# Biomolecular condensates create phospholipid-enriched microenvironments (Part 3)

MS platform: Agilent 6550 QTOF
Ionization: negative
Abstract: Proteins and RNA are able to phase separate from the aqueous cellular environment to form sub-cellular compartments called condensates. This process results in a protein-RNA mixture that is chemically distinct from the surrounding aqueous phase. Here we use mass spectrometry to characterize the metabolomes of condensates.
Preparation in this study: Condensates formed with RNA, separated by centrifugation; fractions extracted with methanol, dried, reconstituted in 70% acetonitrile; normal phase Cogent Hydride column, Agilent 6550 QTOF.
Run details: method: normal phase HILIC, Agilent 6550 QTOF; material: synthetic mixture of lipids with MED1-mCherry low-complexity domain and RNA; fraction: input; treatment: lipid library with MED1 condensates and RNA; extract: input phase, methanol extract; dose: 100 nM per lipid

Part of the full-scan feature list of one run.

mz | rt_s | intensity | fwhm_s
408.993 | 1119 | 4.3e3 | 12
367.177 | 1119 | 3.8e3 | 9
980.016 | 1120 | 9.9e3 | 90
171.139 | 1120 | 9.6e3 | 63
118.993 | 1120 | 8.9e3 | 84
415.109 | 1120 | 7.6e3 | 31
129.019 | 1120 | 7.1e3 | 35
179.071 | 1120 | 5.3e3 | 27
350.065 | 1120 | 4.7e3 | 16
207.139 | 1121 | 3.6e4 | 161
276.969 | 1121 | 3.1e4 | 24
281.103 | 1121 | 1.7e4 | 101
168.989 | 1121 | 1.6e4 | 97
162.983 | 1121 | 1.5e4 | 91
137.992 | 1121 | 1.3e4 | 90
354.946 | 1121 | 1.2e4 | 25
199.098 | 1121 | 1.1e4 | 90
100.934 | 1121 | 7.5e3 | 39
294.981 | 1121 | 6.3e3 | 80
250.149 | 1121 | 5.4e3 | 36
129.092 | 1121 | 5.2e3 | 38
235.133 | 1121 | 4.9e3 | 19
256.968 | 1121 | 4.6e3 | 12
175.955 | 1121 | 4.3e3 | 9
156.003 | 1122 | 2.6e4 | 138
246.994 | 1122 | 2.1e4 | 97
42.999 | 1122 | 1.6e4 | 100
73.029 | 1122 | 1.6e4 | 31
129.056 | 1122 | 1.4e4 | 91
288.909 | 1122 | 8.8e3 | 22
75.009 | 1122 | 7.5e3 | 28
120.960 | 1122 | 7.1e3 | 81
437.023 | 1122 | 6.4e3 | 23
379.252 | 1122 | 5.6e3 | 31
306.908 | 1122 | 5.5e3 | 20
227.040 | 1122 | 5.4e3 | 28
213.113 | 1122 | 4.5e3 | 20
303.014 | 1122 | 4.3e3 | 4
361.045 | 1122 | 3.6e3 | 5
440.888 | 1122 | 3.5e3 | 5
467.140 | 1123 | 3.6e4 | 25
359.046 | 1123 | 2.2e4 | 32
286.912 | 1123 | 2.0e4 | 23
561.113 | 1123 | 1.4e4 | 21
202.989 | 1123 | 9.6e3 | 88
545.117 | 1123 | 7.2e3 | 19
72.993 | 1123 | 5.7e3 | 30
324.920 | 1123 | 5.2e3 | 22
364.890 | 1123 | 4.7e3 | 13
371.868 | 1123 | 4.6e3 | 15
511.166 | 1123 | 3.7e3 | 8
241.217 | 1124 | 1.2e4 | 91
226.990 | 1124 | 1.1e4 | 77
311.902 | 1124 | 8.1e3 | 27
225.079 | 1124 | 4.4e3 | 17
168.964 | 1125 | 3.4e4 | 120
115.921 | 1125 | 1.7e4 | 99
136.992 | 1125 | 1.6e4 | 102
130.945 | 1125 | 1.1e4 | 90
152.007 | 1125 | 1.0e4 | 88
156.946 | 1125 | 8.5e3 | 84
265.180 | 1125 | 7.6e3 | 86
130.995 | 1125 | 7.5e3 | 84
278.184 | 1125 | 7.1e3 | 83
115.076 | 1125 | 6.7e3 | 35
269.103 | 1125 | 5.5e3 | 11
101.026 | 1125 | 4.4e3 | 6
281.137 | 1125 | 4.3e3 | 18
170.962 | 1125 | 4.0e3 | 4
210.932 | 1126 | 2.3e4 | 22
157.001 | 1126 | 1.8e4 | 104
153.056 | 1126 | 1.5e4 | 57
265.144 | 1126 | 1.3e4 | 97
255.161 | 1126 | 1.2e4 | 91
367.212 | 1126 | 1.1e4 | 92
143.072 | 1126 | 8.0e3 | 84
167.071 | 1126 | 6.1e3 | 79
235.098 | 1126 | 4.9e3 | 33
251.129 | 1127 | 3.2e4 | 149
497.151 | 1127 | 3.1e4 | 31
101.061 | 1127 | 3.1e4 | 179
227.093 | 1127 | 1.4e4 | 29
481.155 | 1127 | 1.3e4 | 24
155.948 | 1127 | 1.1e4 | 90
237.147 | 1127 | 6.9e3 | 83
279.160 | 1127 | 6.1e3 | 34
209.934 | 1127 | 6.1e3 | 19
360.045 | 1127 | 5.7e3 | 15
372.868 | 1127 | 4.8e3 | 14
469.138 | 1127 | 4.7e3 | 15
192.992 | 1127 | 4.1e3 | 19
531.980 | 1127 | 3.9e3 | 6
237.113 | 1128 | 2.5e4 | 54
172.070 | 1128 | 2.2e4 | 31
233.925 | 1128 | 1.9e4 | 67
236.141 | 1128 | 1.7e4 | 100
109.997 | 1128 | 1.3e4 | 91
199.170 | 1128 | 1.3e4 | 91
170.083 | 1128 | 1.2e4 | 22
283.118 | 1128 | 5.6e3 | 23
346.037 | 1128 | 5.4e3 | 13
358.994 | 1128 | 5.2e3 | 21
493.079 | 1128 | 5.1e3 | 8
105.017 | 1128 | 4.9e3 | 16
420.176 | 1128 | 4.2e3 | 4
253.144 | 1129 | 2.0e4 | 102
116.928 | 1129 | 1.9e4 | 28
339.182 | 1129 | 9.1e3 | 37
277.145 | 1129 | 8.8e3 | 38
326.030 | 1129 | 6.8e3 | 21
295.183 | 1129 | 6.8e3 | 30
211.098 | 1129 | 6.3e3 | 33
134.992 | 1129 | 6.3e3 | 30
157.088 | 1129 | 6.0e3 | 37
263.165 | 1129 | 5.5e3 | 25
274.934 | 1129 | 5.4e3 | 15
255.124 | 1129 | 5.2e3 | 15
253.108 | 1129 | 4.9e3 | 10
178.997 | 1129 | 4.9e3 | 14
279.125 | 1129 | 3.8e3 | 5
211.134 | 1130 | 1.9e4 | 102
260.957 | 1130 | 1.4e4 | 74
167.020 | 1130 | 1.1e4 | 90
120.976 | 1130 | 8.6e3 | 85
159.066 | 1130 | 7.9e3 | 43
238.980 | 1130 | 4.8e3 | 9
261.011 | 1130 | 4.4e3 | 7
234.158 | 1131 | 3.0e4 | 141
234.922 | 1131 | 1.9e4 | 52
95.980 | 1131 | 1.5e4 | 93
121.031 | 1131 | 1.3e4 | 97
220.991 | 1131 | 1.3e4 | 93
468.014 | 1131 | 1.2e4 | 18
295.156 | 1131 | 1.1e4 | 39
197.155 | 1131 | 9.9e3 | 87
293.891 | 1131 | 9.7e3 | 32
312.900 | 1131 | 7.4e3 | 29
283.154 | 1131 | 7.3e3 | 83
340.926 | 1131 | 6.9e3 | 29
302.994 | 1131 | 5.8e3 | 8
164.986 | 1131 | 5.1e3 | 21
345.147 | 1131 | 4.4e3 | 7
277.181 | 1132 | 3.3e4 | 151
275.165 | 1132 | 1.8e4 | 104
325.169 | 1132 | 1.5e4 | 31
294.890 | 1132 | 8.2e3 | 25
417.071 | 1132 | 6.6e3 | 18
191.017 | 1132 | 5.5e3 | 6
294.179 | 1133 | 3.4e4 | 68
257.139 | 1133 | 1.2e4 | 37
279.196 | 1133 | 1.2e4 | 45
272.088 | 1133 | 1.1e4 | 15
306.962 | 1133 | 7.4e3 | 47
302.930 | 1133 | 7.3e3 | 29
127.076 | 1134 | 3.2e4 | 46
227.129 | 1134 | 1.1e4 | 90
273.937 | 1134 | 6.8e3 | 17
453.998 | 1135 | 2.7e4 | 43
324.190 | 1135 | 1.4e4 | 59
304.115 | 1135 | 1.4e4 | 19
396.930 | 1135 | 1.2e4 | 88
186.085 | 1135 | 9.1e3 | 47
346.000 | 1136 | 1.7e4 | 20
247.941 | 1136 | 8.9e3 | 87
340.001 | 1137 | 2.8e4 | 39
419.174 | 1138 | 1.6e4 | 29
311.176 | 1138 | 1.5e4 | 32
247.170 | 1138 | 1.1e4 | 92
1034.991 | 1140 | 3.0e4 | 114
215.068 | 1142 | 2.0e4 | 31
307.154 | 1142 | 1.6e4 | 34
307.191 | 1144 | 2.5e4 | 128
88.988 | 1145 | 1.5e4 | 15
320.118 | 1146 | 2.8e4 | 39
292.945 | 1153 | 1.9e4 | 51
261.073 | 1155 | 2.2e4 | 35
308.107 | 1155 | 1.8e4 | 24
212.971 | 1156 | 2.4e4 | 113
145.540 | 1165 | 3.4e4 | 92
289.270 | 1175 | 3.4e4 | 8
198.955 | 1179 | 2.3e4 | 104
288.950 | 1183 | 2.6e4 | 106
292.945 | 1193 | 2.2e4 | 9
351.050 | 1210 | 3.6e4 | 166
174.955 | 1212 | 2.2e4 | 10
101.061 | 1213 | 2.3e4 | 35
233.925 | 1216 | 2.1e4 | 12
242.985 | 1218 | 2.2e4 | 11
342.000 | 1229 | 2.2e4 | 34
473.034 | 1233 | 2.6e4 | 79
369.060 | 1234 | 2.7e4 | 119
290.949 | 1246 | 2.2e4 | 5
207.139 | 1251 | 2.1e4 | 8
156.003 | 1258 | 2.0e4 | 8
145.540 | 1260 | 2.1e4 | 6
242.985 | 1261 | 2.1e4 | 5
174.956 | 1261 | 2.0e4 | 9
289.269 | 1267 | 3.3e4 | 9
454.888 | 1267 | 2.0e4 | 8
288.950 | 1277 | 2.2e4 | 20
